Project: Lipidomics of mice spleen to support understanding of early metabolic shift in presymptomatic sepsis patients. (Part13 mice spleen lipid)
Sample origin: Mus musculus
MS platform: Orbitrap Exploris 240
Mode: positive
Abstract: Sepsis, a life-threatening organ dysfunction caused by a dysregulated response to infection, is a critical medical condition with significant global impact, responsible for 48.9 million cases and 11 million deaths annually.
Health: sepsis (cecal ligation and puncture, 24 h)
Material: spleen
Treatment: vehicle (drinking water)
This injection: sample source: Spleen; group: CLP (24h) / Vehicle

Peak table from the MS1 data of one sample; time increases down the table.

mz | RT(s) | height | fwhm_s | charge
1442.257 | 839 | 2.4e6 | 10 | 1
1446.257 | 839 | 2.3e6 | 8 | 1
936.306 | 839 | 2.0e6 | 3 | -
1279.221 | 839 | 1.7e6 | 3 | 1
1264.207 | 839 | 1.5e6 | 3 | -
564.645 | 839 | 1.4e6 | 3 | 1
1284.274 | 839 | 1.3e6 | 22 | 1
833.606 | 839 | 1.1e6 | 2 | 1
1392.191 | 839 | 1.1e6 | 5 | 1
1251.223 | 839 | 9.6e5 | 4 | 1
1415.222 | 839 | 7.0e5 | 5 | -
1195.228 | 839 | 5.5e5 | 3 | -
242.121 | 839 | 3.2e5 | 12 | -
1112.339 | 840 | 3.7e6 | 3 | 1
1323.323 | 840 | 2.5e6 | 13 | 1
1327.317 | 840 | 1.0e6 | 4 | -
1072.307 | 840 | 1.1e6 | 8 | -
744.242 | 840 | 9.5e5 | 3 | 1
803.670 | 840 | 6.9e5 | 5 | -
968.316 | 840 | 6.5e5 | 4 | 1
1159.365 | 840 | 5.2e5 | 3 | 1
1158.364 | 840 | 4.4e5 | 3 | -
1431.238 | 840 | 4.1e5 | 5 | -
710.519 | 840 | 4.1e5 | 11 | -
1428.236 | 840 | 3.7e5 | 8 | 1
528.411 | 840 | 2.9e5 | 11 | -
966.316 | 841 | 7.1e5 | 5 | -
808.622 | 841 | 6.5e5 | 4 | -
1080.237 | 842 | 1.9e6 | 4 | 1
1199.138 | 842 | 1.9e6 | 4 | 1
1140.734 | 842 | 1.7e6 | 3 | 1
1095.217 | 842 | 1.5e6 | 5 | 1
1079.236 | 842 | 1.2e6 | 3 | -
1202.226 | 842 | 1.2e6 | 4 | 1
1197.140 | 842 | 1.1e6 | 5 | -
1210.280 | 842 | 7.6e5 | 7 | -
1039.250 | 842 | 7.4e5 | 4 | 1
1178.384 | 842 | 6.9e5 | 3 | -
1177.036 | 842 | 5.8e5 | 3 | -
876.267 | 842 | 5.1e5 | 2 | 1
1247.283 | 842 | 4.9e5 | 3 | 1
950.201 | 842 | 4.8e5 | 3 | -
1345.242 | 842 | 3.2e5 | 10 | -
1193.235 | 842 | 3.0e5 | 5 | -
1250.294 | 842 | 2.8e5 | 5 | -
1102.318 | 842 | 2.2e6 | 5 | 1
1117.335 | 842 | 1.9e6 | 11 | 1
1198.140 | 842 | 1.5e6 | 5 | -
1135.347 | 842 | 1.4e6 | 5 | -
776.653 | 842 | 1.3e6 | 5 | 1
1159.185 | 842 | 1.1e6 | 5 | 1
949.199 | 842 | 4.6e5 | 3 | -
812.697 | 842 | 4.4e5 | 4 | -
1107.315 | 842 | 4.1e5 | 3 | -
1101.305 | 842 | 3.8e5 | 5 | -
593.598 | 843 | 1.2e6 | 5 | 1
828.686 | 843 | 4.6e5 | 7 | -
1264.365 | 843 | 3.4e5 | 4 | -
512.415 | 843 | 3.1e5 | 9 | -
966.226 | 844 | 2.4e6 | 4 | 1
666.687 | 844 | 1.1e6 | 7 | 1
1024.286 | 844 | 4.1e5 | 3 | -
878.700 | 844 | 9.2e5 | 5 | 1
1228.299 | 844 | 8.9e5 | 3 | -
1022.289 | 844 | 4.5e5 | 3 | -
672.593 | 845 | 6.7e5 | 3 | 1
677.548 | 845 | 5.6e5 | 3 | -
963.252 | 845 | 2.9e5 | 3 | -
653.548 | 846 | 6.1e5 | 3 | -
648.593 | 846 | 6.0e5 | 3 | -
884.712 | 846 | 4.5e5 | 3 | -
631.565 | 846 | 4.4e5 | 3 | -
1142.200 | 846 | 4.4e5 | 6 | -
793.614 | 846 | 4.3e5 | 3 | -
1124.192 | 846 | 2.9e5 | 7 | -
634.614 | 846 | 1.3e6 | 3 | 1
1141.216 | 846 | 8.5e5 | 3 | -
852.684 | 846 | 7.3e5 | 6 | 1
1101.218 | 846 | 6.1e5 | 3 | 1
1298.350 | 846 | 5.6e5 | 4 | -
1100.218 | 846 | 4.8e5 | 7 | -
1118.082 | 846 | 4.7e5 | 3 | -
666.640 | 846 | 4.3e5 | 5 | -
1012.253 | 846 | 4.2e5 | 5 | -
670.610 | 846 | 4.0e5 | 3 | -
304.300 | 846 | 3.5e5 | 11 | -
361.366 | 846 | 2.9e5 | 12 | -
1289.270 | 846 | 2.8e5 | 8 | -
1158.289 | 847 | 3.3e6 | 4 | 1
1250.226 | 847 | 1.3e6 | 6 | 1
1143.266 | 847 | 1.2e6 | 3 | -
1137.172 | 847 | 1.1e6 | 5 | 1
648.629 | 847 | 1.0e6 | 4 | 1
1355.256 | 847 | 1.0e6 | 8 | 1
656.596 | 847 | 7.1e5 | 4 | -
758.606 | 847 | 6.1e5 | 6 | -
1155.182 | 847 | 4.9e5 | 5 | 1
616.603 | 847 | 4.2e5 | 3 | -
1118.365 | 847 | 4.0e5 | 5 | -
1011.254 | 847 | 3.7e5 | 4 | -
1157.269 | 847 | 3.6e5 | 3 | -
1010.253 | 847 | 3.6e5 | 5 | -
707.703 | 847 | 3.2e5 | 3 | -
1228.223 | 847 | 3.0e5 | 3 | -
1192.315 | 848 | 3.1e6 | 5 | -
1190.313 | 848 | 2.5e6 | 5 | -
1262.357 | 848 | 1.6e6 | 3 | 1
1194.315 | 848 | 1.1e6 | 5 | -
1024.340 | 848 | 1.1e6 | 3 | 1
982.253 | 848 | 9.4e5 | 4 | 1
1052.372 | 848 | 9.2e5 | 3 | 1
1038.353 | 848 | 6.8e5 | 3 | 1
1140.216 | 848 | 6.0e5 | 5 | -
608.598 | 848 | 5.6e5 | 4 | -
1249.339 | 848 | 4.8e5 | 3 | -
1307.290 | 848 | 4.2e5 | 5 | -
1229.220 | 848 | 4.0e5 | 3 | -
674.607 | 848 | 3.5e5 | 3 | -
1248.338 | 848 | 3.1e5 | 3 | -
630.580 | 848 | 2.8e5 | 3 | -
1480.242 | 848 | 5.9e5 | 12 | -
1349.156 | 848 | 3.2e5 | 6 | 1
696.651 | 848 | 2.7e5 | 5 | -
295.957 | 848 | 2.7e5 | 11 | -
1473.339 | 848 | 2.7e5 | 5 | -
798.682 | 849 | 2.3e6 | 4 | 1
820.664 | 849 | 1.6e6 | 4 | 1
1203.227 | 849 | 1.1e6 | 3 | -
1233.371 | 849 | 8.1e5 | 3 | -
1354.255 | 849 | 7.7e5 | 6 | -
918.694 | 849 | 5.6e5 | 5 | 1
1294.284 | 849 | 4.5e5 | 5 | 1
854.698 | 849 | 3.7e5 | 5 | -
1421.273 | 849 | 3.3e5 | 9 | -
1347.154 | 849 | 3.2e5 | 3 | -
698.256 | 849 | 3.2e5 | 12 | -
610.185 | 849 | 3.0e5 | 12 | -
1224.300 | 850 | 3.3e6 | 8 | 1
1206.233 | 850 | 3.1e6 | 5 | -
770.258 | 850 | 1.3e6 | 4 | 1
1202.228 | 850 | 9.5e5 | 3 | -
1161.184 | 850 | 7.2e5 | 4 | -
1273.256 | 850 | 6.6e5 | 5 | -
1311.298 | 850 | 4.3e5 | 7 | -
639.659 | 850 | 3.0e5 | 11 | -
702.413 | 850 | 2.8e5 | 10 | -
1071.131 | 850 | 2.8e5 | 3 | -
1217.236 | 850 | 2.7e5 | 3 | -
888.304 | 850 | 2.3e6 | 3 | 1
1254.330 | 850 | 4.7e5 | 3 | 1
844.679 | 851 | 1.7e6 | 5 | 1
685.436 | 851 | 1.3e6 | 17 | 1
781.579 | 851 | 4.5e5 | 3 | -
610.625 | 851 | 3.9e5 | 21 | -
1068.648 | 852 | 9.4e5 | 3 | -
388.254 | 852 | 3.5e5 | 22 | -
758.258 | 852 | 2.7e6 | 4 | 1
1140.732 | 852 | 2.7e6 | 3 | 1
1296.103 | 852 | 2.3e6 | 3 | -
359.028 | 852 | 2.0e6 | 4 | 1
1296.623 | 852 | 1.7e6 | 4 | -
355.070 | 852 | 1.5e6 | 3 | -
1264.331 | 852 | 1.5e6 | 3 | -
299.062 | 852 | 1.5e6 | 4 | -
1279.339 | 852 | 1.3e6 | 3 | -
1310.381 | 852 | 1.1e6 | 3 | -
323.848 | 852 | 1.0e6 | 3 | -
1067.644 | 852 | 8.5e5 | 3 | -
565.567 | 852 | 8.4e5 | 22 | -
323.835 | 852 | 7.2e5 | 3 | -
1364.443 | 852 | 6.1e5 | 3 | -
468.389 | 852 | 5.3e5 | 21 | -
1445.379 | 852 | 5.2e5 | 8 | -
1193.254 | 852 | 5.0e5 | 19 | -
432.280 | 852 | 4.9e5 | 7 | -
1335.392 | 853 | 3.6e6 | 4 | -
1295.522 | 853 | 3.5e6 | 4 | 1
203.086 | 853 | 2.6e6 | 3 | -
1259.331 | 853 | 2.3e6 | 3 | 1
1321.380 | 853 | 2.1e6 | 4 | -
324.097 | 853 | 1.0e6 | 3 | 2
285.010 | 853 | 7.8e5 | 6 | -
323.597 | 853 | 7.2e5 | 4 | -
1309.380 | 853 | 6.9e5 | 3 | -
684.203 | 853 | 5.6e5 | 22 | -
624.237 | 853 | 5.0e5 | 20 | -
837.682 | 854 | 2.7e6 | 4 | 1
1280.366 | 854 | 2.4e6 | 9 | 1
1269.341 | 854 | 6.2e5 | 9 | -
818.663 | 854 | 6.1e5 | 5 | 1
227.452 | 854 | 5.6e5 | 3 | -
1282.368 | 854 | 2.8e6 | 9 | 1
1356.318 | 854 | 1.2e6 | 4 | -
870.695 | 854 | 1.0e6 | 6 | 1
1149.315 | 854 | 9.3e5 | 9 | -
986.232 | 854 | 7.0e5 | 4 | -
1151.307 | 854 | 6.8e5 | 11 | -
1412.377 | 854 | 6.4e5 | 5 | -
1200.070 | 855 | 9.0e5 | 2 | 1
1415.373 | 855 | 6.8e5 | 5 | -
1072.305 | 855 | 6.2e5 | 3 | -
656.619 | 855 | 2.0e6 | 3 | 1
597.546 | 855 | 1.2e6 | 3 | 1
313.274 | 855 | 1.2e6 | 3 | -
1161.347 | 855 | 1.2e6 | 3 | 1
341.305 | 855 | 1.1e6 | 3 | -
1232.041 | 855 | 1.0e6 | 3 | -
681.498 | 855 | 8.8e5 | 3 | -
920.710 | 855 | 4.6e5 | 3 | 1
1313.297 | 855 | 2.8e5 | 8 | -
755.502 | 855 | 2.8e5 | 3 | -
1458.308 | 855 | 2.8e5 | 10 | -
765.576 | 855 | 2.8e5 | 9 | -
687.515 | 856 | 1.2e6 | 5 | 1
750.407 | 856 | 1.1e6 | 4 | 1
642.603 | 856 | 1.1e6 | 3 | 1
677.486 | 856 | 5.8e5 | 4 | -
704.507 | 856 | 3.9e5 | 3 | -
1041.337 | 856 | 3.2e5 | 10 | -
1448.377 | 856 | 2.9e5 | 5 | -
1253.328 | 856 | 2.7e5 | 9 | -
778.590 | 857 | 2.2e6 | 8 | 1
1327.321 | 857 | 1.5e6 | 5 | -
1086.308 | 857 | 1.1e6 | 3 | 1
1310.302 | 857 | 1.0e6 | 5 | -
1085.309 | 857 | 9.6e5 | 4 | -
1084.308 | 857 | 8.7e5 | 4 | -
1308.299 | 857 | 7.5e5 | 6 | 1
1333.223 | 857 | 6.5e5 | 16 | -
705.502 | 857 | 5.6e5 | 5 | 1
640.588 | 857 | 5.2e5 | 5 | -
1102.313 | 857 | 4.1e5 | 3 | 1
710.517 | 857 | 3.7e5 | 3 | -
283.175 | 857 | 3.4e5 | 32 | -
1402.244 | 857 | 3.1e5 | 3 | -
1288.271 | 857 | 3.0e5 | 7 | -
1112.340 | 857 | 2.4e6 | 4 | 1
894.696 | 857 | 2.0e6 | 5 | 1
1098.323 | 857 | 6.2e5 | 5 | -
963.714 | 857 | 4.2e5 | 5 | 1
1330.319 | 857 | 3.4e5 | 4 | -
593.598 | 857 | 3.0e5 | 33 | -
1142.384 | 858 | 3.4e6 | 3 | 1
1156.392 | 858 | 2.6e6 | 3 | 1
1115.194 | 858 | 1.5e6 | 3 | 3
1099.326 | 858 | 1.0e6 | 5 | 1
355.070 | 858 | 9.2e5 | 4 | -
1037.267 | 858 | 7.3e5 | 3 | -
1341.330 | 858 | 7.2e5 | 5 | 1
1312.301 | 858 | 5.5e5 | 5 | -
1340.335 | 858 | 4.6e5 | 5 | -
1178.300 | 858 | 3.1e5 | 9 | -
721.596 | 859 | 1.5e6 | 4 | 1
1155.382 | 859 | 1.3e6 | 3 | -
1115.483 | 859 | 1.3e6 | 3 | -
1116.513 | 859 | 1.2e6 | 3 | -
716.640 | 859 | 1.0e6 | 5 | 1
1038.270 | 859 | 7.8e5 | 3 | 1
1141.367 | 859 | 5.1e5 | 3 | -
223.064 | 859 | 3.3e5 | 18 | -
429.089 | 859 | 3.3e5 | 3 | -
570.458 | 859 | 3.2e5 | 83 | -
278.593 | 859 | 3.1e5 | 3 | -
278.843 | 859 | 2.9e5 | 3 | -
1232.378 | 859 | 2.6e5 | 7 | -
224.128 | 859 | 3.4e5 | 50 | -
1188.362 | 860 | 2.6e6 | 4 | -
744.593 | 860 | 2.5e6 | 3 | 1
1186.358 | 860 | 2.0e6 | 4 | 1
1011.326 | 860 | 1.4e6 | 3 | 1
1010.324 | 860 | 1.2e6 | 3 | -
749.548 | 860 | 1.2e6 | 4 | -
950.286 | 860 | 9.3e5 | 4 | 1
896.706 | 860 | 5.2e5 | 7 | 1
786.639 | 860 | 3.8e5 | 3 | -
727.567 | 860 | 3.6e5 | 3 | 1
770.258 | 860 | 3.6e5 | 3 | -
800.655 | 860 | 3.6e5 | 3 | -
751.559 | 860 | 2.9e5 | 7 | -
1280.306 | 861 | 6.9e5 | 3 | 1
774.356 | 861 | 5.1e5 | 3 | -
1161.282 | 861 | 4.9e5 | 10 | 1
772.623 | 861 | 4.3e5 | 3 | -
1147.266 | 861 | 4.3e5 | 9 | -
942.349 | 861 | 2.9e5 | 5 | -
1338.381 | 861 | 4.5e5 | 5 | -
629.548 | 862 | 6.3e5 | 3 | -
607.566 | 862 | 5.2e5 | 4 | -
1354.359 | 862 | 4.3e5 | 3 | -
1374.362 | 862 | 3.4e5 | 4 | -
707.704 | 863 | 3.4e6 | 4 | 1
1318.232 | 863 | 2.7e6 | 3 | 1
772.275 | 863 | 1.7e6 | 4 | 1
870.695 | 863 | 1.5e6 | 5 | 1
693.689 | 863 | 7.7e5 | 4 | 1
1297.280 | 863 | 5.6e5 | 15 | -
1277.169 | 863 | 5.2e5 | 3 | 1
706.683 | 863 | 3.9e5 | 3 | -
735.733 | 863 | 3.8e5 | 3 | 1
738.597 | 863 | 3.6e5 | 3 | -
732.582 | 863 | 3.1e5 | 4 | -
624.592 | 863 | 2.9e5 | 3 | -
1292.214 | 863 | 6.7e5 | 3 | -
1282.375 | 863 | 5.7e5 | 4 | -
1371.270 | 863 | 5.3e5 | 10 | -
749.750 | 863 | 4.9e5 | 4 | 1
1101.303 | 863 | 3.8e5 | 9 | 1
657.586 | 863 | 3.1e5 | 6 | -
802.632 | 863 | 2.6e5 | 3 | -
695.703 | 864 | 1.9e6 | 4 | 1
1178.210 | 864 | 1.1e6 | 4 | 1
1177.211 | 864 | 8.9e5 | 4 | -
1232.273 | 864 | 8.3e5 | 3 | 1
794.686 | 864 | 5.2e5 | 4 | 1
949.307 | 864 | 3.6e5 | 3 | -
948.307 | 864 | 3.4e5 | 3 | -
1334.213 | 864 | 2.8e5 | 5 | -
644.596 | 865 | 3.6e6 | 4 | 1
604.603 | 865 | 2.4e6 | 4 | 1
1476.241 | 865 | 1.0e6 | 31 | -
1354.254 | 865 | 7.9e5 | 10 | 1
1176.210 | 865 | 7.3e5 | 4 | -
660.569 | 865 | 6.0e5 | 3 | 1
850.655 | 865 | 4.8e5 | 4 | -
681.689 | 865 | 3.4e5 | 3 | -
1298.277 | 865 | 3.4e5 | 5 | -
1252.231 | 865 | 2.8e5 | 20 | -
1479.242 | 865 | 1.3e6 | 27 | 1
1296.278 | 865 | 6.6e5 | 6 | -
656.583 | 865 | 6.5e5 | 6 | -
1356.332 | 865 | 6.0e5 | 5 | -
1306.399 | 865 | 4.7e5 | 7 | 1
1248.331 | 865 | 4.1e5 | 6 | 1
1482.239 | 865 | 3.4e5 | 19 | -
1262.355 | 866 | 2.6e6 | 5 | 1
288.922 | 866 | 7.0e5 | 49 | -
1084.307 | 866 | 3.1e5 | 8 | -
1423.271 | 866 | 3.0e5 | 12 | -
528.411 | 866 | 2.8e5 | 12 | -
1326.322 | 867 | 3.0e6 | 18 | -
638.656 | 867 | 9.2e5 | 29 | -
429.089 | 867 | 5.7e5 | 3 | -
445.120 | 867 | 4.6e5 | 5 | -
1438.454 | 867 | 3.6e5 | 3 | -
1085.306 | 867 | 3.5e5 | 5 | -
242.121 | 867 | 3.2e5 | 31 | -
496.421 | 867 | 2.7e5 | 40 | -
1009.166 | 867 | 2.7e5 | 5 | -
758.223 | 867 | 2.7e5 | 13 | -
556.442 | 867 | 2.7e5 | 22 | -
1478.340 | 867 | 2.7e5 | 7 | -
1369.603 | 867 | 3.1e6 | 4 | 1
1389.306 | 867 | 3.1e6 | 4 | 1
1368.164 | 867 | 2.7e6 | 4 | -
1369.560 | 867 | 2.5e6 | 4 | 1
1409.410 | 867 | 1.9e6 | 5 | -
1334.346 | 867 | 1.8e6 | 3 | 1
1354.364 | 867 | 1.2e6 | 3 | 1
1333.346 | 867 | 1.2e6 | 3 | -
1369.666 | 867 | 1.2e6 | 3 | -
359.028 | 867 | 1.2e6 | 4 | -
1395.398 | 867 | 1.2e6 | 5 | -
1369.103 | 867 | 1.2e6 | 4 | 1
299.062 | 867 | 1.1e6 | 4 | -
1416.410 | 867 | 1.1e6 | 3 | -
355.070 | 867 | 1.0e6 | 4 | -
1112.342 | 867 | 8.0e5 | 4 | 1
1353.359 | 867 | 7.9e5 | 3 | -
285.010 | 867 | 7.9e5 | 3 | -
203.086 | 867 | 7.7e5 | 5 | -
1439.461 | 867 | 7.2e5 | 3 | 1
268.979 | 867 | 5.8e5 | 4 | -
1099.359 | 867 | 5.2e5 | 3 | 1
342.471 | 867 | 4.6e5 | 3 | -
342.103 | 867 | 4.6e5 | 3 | -
342.603 | 867 | 4.3e5 | 5 | -
342.353 | 867 | 4.3e5 | 3 | -
342.339 | 867 | 4.3e5 | 3 | 2
819.263 | 867 | 4.0e5 | 3 | -
342.720 | 867 | 4.0e5 | 3 | -
342.852 | 867 | 3.8e5 | 4 | -
343.102 | 867 | 3.7e5 | 3 | -
1419.383 | 867 | 3.6e5 | 3 | 1
342.089 | 867 | 3.5e5 | 3 | -
225.043 | 867 | 3.4e5 | 3 | -
227.451 | 867 | 3.3e5 | 3 | -
1461.313 | 867 | 3.1e5 | 12 | -
777.234 | 867 | 2.8e5 | 9 | -
1387.289 | 868 | 1.9e6 | 16 | 1
1127.394 | 868 | 1.0e6 | 3 | 1
1481.241 | 868 | 7.8e5 | 15 | -
203.081 | 868 | 7.8e5 | 5 | -
1126.392 | 868 | 7.5e5 | 3 | -
1384.392 | 868 | 5.8e5 | 4 | 1
760.464 | 868 | 4.7e5 | 6 | -
681.485 | 868 | 3.8e5 | 30 | -
818.264 | 868 | 3.7e5 | 5 | -
628.195 | 868 | 3.6e5 | 5 | -
792.606 | 868 | 3.5e5 | 5 | -
1471.460 | 868 | 3.2e5 | 5 | -
